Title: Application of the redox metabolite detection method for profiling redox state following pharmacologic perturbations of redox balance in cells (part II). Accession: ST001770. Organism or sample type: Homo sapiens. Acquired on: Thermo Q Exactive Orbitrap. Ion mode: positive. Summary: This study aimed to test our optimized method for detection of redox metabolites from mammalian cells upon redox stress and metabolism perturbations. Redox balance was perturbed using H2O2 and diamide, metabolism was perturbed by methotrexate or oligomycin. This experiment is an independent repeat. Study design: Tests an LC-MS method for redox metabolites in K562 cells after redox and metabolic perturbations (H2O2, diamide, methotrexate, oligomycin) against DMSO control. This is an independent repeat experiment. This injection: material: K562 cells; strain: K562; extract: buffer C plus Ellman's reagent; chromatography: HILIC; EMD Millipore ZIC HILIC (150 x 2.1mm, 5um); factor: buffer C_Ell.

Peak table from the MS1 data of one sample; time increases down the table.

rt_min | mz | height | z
17.13 | 448.362 | 4.9e4 | -
17.13 | 157.122 | 4.7e4 | -
17.16 | 621.316 | 6.5e4 | -
17.16 | 621.568 | 5.7e4 | -
17.16 | 146.171 | 5.2e4 | -
17.24 | 149.117 | 5.4e4 | -
17.27 | 146.159 | 6.0e4 | -
17.31 | 169.133 | 6.5e4 | -
17.34 | 172.097 | 5.3e4 | -
17.34 | 146.171 | 5.1e4 | -
17.38 | 197.017 | 7.9e4 | -
17.49 | 128.953 | 5.8e5 | -
17.49 | 205.086 | 8.1e4 | -
17.53 | 274.943 | 5.8e4 | -
17.53 | 233.967 | 5.2e4 | -
17.53 | 291.639 | 4.9e4 | -
17.56 | 146.172 | 5.2e4 | -
17.60 | 143.106 | 5.7e4 | -
17.60 | 139.112 | 5.6e4 | -
17.60 | 459.190 | 5.3e4 | -
17.60 | 212.104 | 4.8e4 | -
17.64 | 151.096 | 9.1e4 | -
17.64 | 198.001 | 8.5e4 | -
17.67 | 130.050 | 5.1e5 | -
17.67 | 169.122 | 5.5e4 | -
17.71 | 458.688 | 9.2e4 | -
17.71 | 96.957 | 4.9e4 | -
17.75 | 125.071 | 8.9e4 | -
17.75 | 212.085 | 4.9e4 | -
17.78 | 621.316 | 9.0e4 | -
17.78 | 146.159 | 4.8e4 | -
17.93 | 621.567 | 7.6e4 | -
17.93 | 219.982 | 6.5e4 | -
17.97 | 273.959 | 6.1e4 | -
17.97 | 414.005 | 6.0e4 | -
18.00 | 155.106 | 7.3e4 | -
18.00 | 152.128 | 5.9e4 | -
18.00 | 102.013 | 5.7e4 | -
18.04 | 621.192 | 5.7e4 | -
18.07 | 146.159 | 4.7e4 | -
